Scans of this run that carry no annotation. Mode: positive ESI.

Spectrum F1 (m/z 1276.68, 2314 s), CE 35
377.37|2
448.49|2
623.49|22
648.51|6
676.46|15
761.55|2
865.73|6
874.67|5
919.60|5
920.66|3
948.90|3
966.72|8
986.54|4
1014.73|5
1030.21|11
1030.81|64
1048.76|4
1057.88|5
1083.90|3
1085.72|4
1101.79|100
1103.79|4
1111.68|18
1129.67|36
1147.78|69
1214.83|7
1230.83|4
1232.80|43
1240.77|4
1241.84|5
1258.44|17
1259.05|43

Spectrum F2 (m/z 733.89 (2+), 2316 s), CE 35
377.12|24
553.35|16
575.42|13
586.55|15
601.32|18
610.07|40
611.00|14
618.77|48
619.70|77
620.64|12
645.59|16
654.64|20
659.47|38
668.48|94
674.82|30
687.34|19
715.43|100
716.29|38
724.11|98
765.50|20
766.44|21
767.49|15
893.68|18
894.66|26
921.60|21
1006.62|13
1007.71|25
1008.73|13
1034.91|15
1136.78|20
1149.82|17
1219.75|20
1237.15|16
1237.86|59
1238.80|30
1318.83|14

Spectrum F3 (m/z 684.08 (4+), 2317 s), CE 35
276.13|7
369.30|4
425.28|3
440.40|7
453.23|4
488.23|4
510.34|4
515.50|3
555.41|3
571.42|9
578.54|3
582.46|3
587.40|2
595.90|4
624.54|8
647.63|3
648.65|3
649.50|3
661.49|3
665.56|13
666.59|13
667.49|9
671.60|3
674.73|56
675.72|8
703.45|3
716.50|14
754.10|16
772.69|23
777.93|30
783.75|5
814.09|3
814.76|32
819.91|9
820.54|100
857.59|4

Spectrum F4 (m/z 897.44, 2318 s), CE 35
669.49|34
770.59|2
798.50|100
869.61|34
879.60|3
880.61|4

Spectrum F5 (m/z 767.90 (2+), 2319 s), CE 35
476.32|13
503.99|9
511.20|20
619.23|16
624.45|13
636.46|43
642.48|13
648.36|15
665.34|14
674.24|100
675.06|19
683.16|52
724.46|12
732.54|14
747.55|20
748.68|10
749.45|68
750.43|16
758.99|21
893.57|59
894.67|14
899.50|12
1006.69|85
1007.72|18
1059.59|11
1135.75|42
1136.85|10
1190.78|20
1218.81|10
1236.68|45
1237.74|20
1289.65|24
1290.87|11
1364.86|10
1388.59|28
1389.68|10

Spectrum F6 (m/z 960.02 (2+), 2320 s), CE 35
296.53|28
367.69|26
555.40|77
600.79|31
749.55|25
765.66|69
767.46|22
771.86|45
812.79|21
819.73|31
824.55|71
876.45|19
878.57|21
893.85|44
895.38|28
914.62|65
942.62|100
1006.98|28
1032.71|20
1091.04|20
1117.63|36
1145.67|36
1173.37|23
1236.27|31
1236.96|41
1284.09|37
1284.74|25
1291.74|22
1346.86|22
1347.80|54
1348.89|22
1364.81|44
1453.57|24
1464.13|50
1535.31|30
1656.36|23

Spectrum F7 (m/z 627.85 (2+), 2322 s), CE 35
247.13|36
283.24|11
311.07|13
375.27|67
394.32|6
412.36|16
463.86|35
479.45|5
488.40|26
497.13|4
504.84|8
507.31|22
525.11|6
540.46|8
545.37|20
554.30|14
601.41|28
610.14|7
619.00|45
636.43|12
654.37|7
699.23|5
730.46|48
749.44|20
767.47|30
843.69|20
852.51|8
862.50|45
880.45|98
926.75|6
944.70|47
990.72|8
1007.95|10
1008.56|98
1089.69|8
1107.72|100

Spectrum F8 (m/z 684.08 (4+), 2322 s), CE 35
276.12|5
369.28|4
440.32|5
488.34|3
515.51|3
571.42|6
578.48|2
596.09|6
624.68|3
643.26|3
666.54|2
674.71|7
703.33|2
716.42|13
753.95|11
754.67|3
772.58|15
773.30|9
777.83|36
783.57|4
814.15|3
814.78|31
820.53|100
857.62|4
882.59|2

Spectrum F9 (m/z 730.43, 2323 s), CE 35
242.18|10
243.13|3
356.13|9
375.31|11
466.30|3
484.27|21
488.43|10
547.53|10
555.55|3
565.50|74
583.43|68
601.53|3
694.47|3
711.85|11
712.50|100
713.44|2

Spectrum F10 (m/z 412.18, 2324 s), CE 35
136.13|15
183.19|3
187.14|2
231.86|3
234.18|3
255.22|3
265.11|95
268.02|5
277.20|100
283.26|8
311.21|5
347.89|5
350.40|2
352.26|5
365.21|5
366.11|4
367.50|2
368.32|14
369.39|4
377.43|2
383.23|3
393.31|13
394.35|11
395.31|3

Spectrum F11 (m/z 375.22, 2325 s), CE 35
129.07|100
148.04|12
183.12|34
210.16|6
211.09|14
228.15|59
229.18|2
247.11|72
339.34|4
340.34|3
357.29|19
358.28|37

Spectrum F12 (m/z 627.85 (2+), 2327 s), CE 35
247.17|29
283.23|10
311.12|14
375.32|62
394.29|6
412.18|11
463.92|33
488.38|28
504.89|7
507.23|20
525.26|4
540.44|6
545.43|17
551.56|5
554.40|9
601.41|26
609.94|8
618.96|46
636.40|9
654.26|8
712.59|4
730.52|45
749.40|20
767.50|27
797.52|4
843.58|18
852.39|7
862.45|46
880.47|89
926.71|8
944.64|46
979.53|4
990.72|8
1008.56|100
1089.77|10
1107.73|90

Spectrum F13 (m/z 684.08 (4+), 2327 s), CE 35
276.17|5
369.33|3
440.38|4
488.32|3
515.60|4
571.37|7
588.36|2
596.11|5
624.69|3
643.28|3
666.49|2
674.46|4
675.33|4
716.38|14
754.08|14
772.47|12
773.23|10
777.84|34
783.65|4
814.76|27
819.82|2
820.55|100
857.47|3

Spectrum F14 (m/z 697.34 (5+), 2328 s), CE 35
373.46|5
395.32|5
430.39|7
436.85|14
452.00|12
455.35|8
500.51|8
508.11|15
521.53|8
566.73|6
583.72|9
584.47|6
585.67|6
598.48|16
607.03|8
614.43|7
616.58|5
634.46|7
641.35|6
644.43|5
651.63|7
661.78|13
669.62|11
675.45|7
677.34|7
679.54|100
680.48|25
682.06|8
688.12|13
688.93|13
716.52|7
772.66|10
790.38|6
809.49|6
894.56|6
992.70|6

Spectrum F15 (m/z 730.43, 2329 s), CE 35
215.14|2
242.21|11
243.24|4
338.05|2
356.33|6
375.27|11
466.29|5
484.26|21
488.39|13
537.54|2
547.49|12
555.53|3
565.46|81
583.45|69
601.50|3
694.43|2
711.87|11
712.53|100
713.45|3

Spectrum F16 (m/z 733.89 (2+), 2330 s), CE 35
377.30|14
522.99|12
536.85|13
553.44|14
575.57|19
579.33|25
601.71|12
602.81|23
610.13|38
611.15|16
612.11|14
618.73|33
619.58|67
620.49|26
637.40|17
645.68|13
650.72|11
654.46|31
659.47|94
668.43|100
669.08|31
674.74|17
715.39|40
716.33|48
724.14|76
765.49|14
893.50|15
894.62|33
921.73|16
1007.82|16
1035.02|15
1072.62|13
1219.69|18
1237.79|36
1238.84|17
1239.79|13

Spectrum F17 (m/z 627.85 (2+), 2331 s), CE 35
247.18|32
283.25|12
311.15|15
375.25|66
394.24|6
412.23|12
463.89|33
479.38|4
488.38|29
504.80|6
507.25|17
525.19|6
540.45|9
545.36|15
551.46|4
554.48|9
601.49|27
610.19|9
619.01|39
636.40|10
654.21|8
699.52|4
730.52|48
749.47|17
766.94|4
767.58|25
843.67|20
852.64|7
862.50|52
880.46|94
926.76|7
944.71|50
990.55|9
1008.49|100
1089.77|7
1107.71|100

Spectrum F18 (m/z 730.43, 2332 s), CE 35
242.18|10
243.16|3
356.30|6
375.27|9
466.40|4
484.26|18
488.35|10
547.51|11
555.59|3
565.51|67
583.51|61
601.57|4
694.56|2
712.48|100
713.46|2

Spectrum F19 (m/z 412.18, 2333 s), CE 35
136.04|10
265.06|96
277.11|100
283.16|3
311.10|8
365.20|4
366.29|3
367.22|3
368.24|5
393.22|2
394.21|4
395.26|2

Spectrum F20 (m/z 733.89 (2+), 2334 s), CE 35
377.14|6
517.93|6
567.63|6
575.48|17
579.38|18
601.43|8
602.52|11
610.12|15
611.42|9
618.86|27
619.54|17
620.26|16
645.44|12
646.18|6
650.68|8
654.51|27
659.52|60
668.56|100
707.38|9
715.34|19
716.25|21
724.20|19
765.41|6
766.57|6
893.58|6
921.60|16
973.76|9
1007.02|6
1007.80|6
1034.61|18
1149.81|10
1219.75|6
1236.88|6
1237.74|9
1238.78|6
1318.78|9

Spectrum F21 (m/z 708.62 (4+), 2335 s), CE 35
457.30|20
520.20|44
526.75|38
538.58|21
562.45|20
576.60|45
586.11|33
594.83|38
627.46|22
642.39|35
664.14|24
665.51|24
677.87|34
686.37|24
689.67|39
690.56|59
691.34|100
692.41|67
699.68|39
740.55|66
750.78|21
776.29|49
791.13|26
825.65|32
832.69|42
833.51|34
842.39|20
863.07|57
882.60|76
896.08|97
897.48|44
916.06|23
918.18|27
968.55|55
969.53|23
1018.93|20

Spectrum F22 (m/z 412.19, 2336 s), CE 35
135.95|6
183.30|2
187.09|2
232.11|3
255.08|3
265.16|86
268.06|4
277.21|100
283.23|2
298.25|4
311.14|5
348.06|2
350.33|3
351.31|3
352.30|3
365.19|8
367.19|4
368.33|13
393.28|10
394.28|8
395.28|3

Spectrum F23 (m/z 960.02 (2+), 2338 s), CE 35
456.27|24
555.49|18
636.46|33
683.30|15
732.68|31
742.44|16
765.56|53
767.94|27
824.60|44
828.39|21
860.41|17
874.16|27
893.65|48
895.18|30
913.54|20
915.48|15
917.42|18
938.30|53
939.24|27
942.34|56
943.15|17
945.05|22
1006.64|51
1135.66|45
1218.67|33
1236.80|100
1237.84|18
1329.80|23
1346.81|28
1347.82|40
1364.65|75
1365.79|27
1463.85|78
1464.91|20
1535.11|41
1673.89|26

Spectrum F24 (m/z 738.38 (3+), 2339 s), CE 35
217.22|3
245.27|3
360.11|4
473.18|2
505.11|3
584.99|2
608.41|4
624.53|4
636.19|7
637.47|3
657.32|2
672.27|3
682.84|3
690.18|3
697.31|36
698.28|6
711.96|4
716.63|2
719.83|3
720.50|5
721.39|13
752.22|5
753.36|7
789.94|74
790.77|15
821.35|3
822.40|5
842.45|5
871.40|61
872.27|16
927.74|9
928.54|16
985.59|100
986.25|34
987.34|5
1051.58|14

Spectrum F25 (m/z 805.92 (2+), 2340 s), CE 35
357.35|41
367.36|7
395.19|6
412.21|3
413.22|4
470.36|21
478.36|4
552.34|7
569.51|5
570.40|14
571.34|7
572.38|4
573.26|6
600.01|23
640.42|5
684.72|6
711.57|5
763.70|4
787.83|37
953.48|4
1023.54|4
1024.46|8
1038.67|100
1039.74|19
1040.73|5
1122.46|6
1123.56|18
1141.62|12
1181.80|4
1198.14|12
1198.75|74
1236.03|12
1236.78|17
1254.10|8
1254.78|33
1464.77|4

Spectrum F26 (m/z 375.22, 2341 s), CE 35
129.06|100
148.16|12
183.11|35
210.29|6
211.16|14
228.19|59
229.25|2
247.10|75
339.17|6
340.24|2
356.40|2
357.29|20
358.35|38

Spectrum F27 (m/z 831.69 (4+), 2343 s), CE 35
379.80|11
590.45|11
596.69|11
605.51|13
650.90|10
653.13|15
661.83|13
707.62|14
758.57|34
760.63|13
773.16|36
798.27|26
814.11|25
816.47|29
818.59|100
845.61|11
850.29|12
881.74|12
890.83|9
932.80|15
937.67|9
944.17|16
948.18|14
992.93|11
1001.87|87
1027.53|13
1045.70|12
1058.21|31
1058.95|10
1069.10|12
1108.80|24
1196.78|10
1240.62|9
1275.50|9
1283.64|10
1284.30|12

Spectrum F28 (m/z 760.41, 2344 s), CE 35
383.21|6
443.32|3
496.19|7
512.33|3
530.35|5
546.29|3
583.36|3
593.26|3
594.30|2
601.40|4
611.32|62
629.32|100
724.49|3
741.72|5
742.50|16

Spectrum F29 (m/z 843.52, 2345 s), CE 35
242.39|2
341.29|2
355.14|2
356.20|13
357.21|4
375.32|7
387.41|33
388.37|5
438.12|5
439.26|2
441.38|6
454.45|6
455.47|3
456.30|8
469.28|15
470.33|2
485.42|3
488.43|4
502.38|3
510.23|2
555.43|7
565.42|2
569.39|3
583.57|3
584.51|2
597.39|12
601.46|6
668.47|5
678.66|17
696.56|100
807.72|3
810.61|6
824.61|8
825.65|20
826.64|5

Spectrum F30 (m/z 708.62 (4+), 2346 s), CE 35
482.33|24
483.69|18
521.39|20
535.61|61
576.12|20
583.36|16
584.83|30
594.98|81
641.92|20
667.94|18
677.31|23
678.72|18
681.74|16
690.35|63
691.22|57
699.17|61
699.97|25
740.39|36
741.17|36
759.63|28
776.38|100
779.16|17
832.54|50
833.20|27
846.00|27
863.31|28
882.31|53
896.24|67
897.28|16
932.52|47
933.58|61
934.70|18
968.57|24
1045.76|21
1046.81|47
1048.08|18

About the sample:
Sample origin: Homo sapiens
MS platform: Thermo LTQ XL
Preparation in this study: Sweat pooled, frozen, lyophilized; SDS-PAGE in 2 gels (175 ug peptides or 2 ug protein), slices excised, in-gel digested, reversed-phase nanoLC-MS/MS (Easy-Spray PepMap) on LTQ XL.
Fraction: gel slice J
Method: gel loaded with 2ug_Protein
Treatment: exercise on treadmill
Material: sweat
Sample: chromatography: Reversed phase; Easy-Spray PepMap 50µm x 150µm, 100Å, 2µm
Data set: The in-gel proteomic characterization of exercise-induced sweat - (part III)
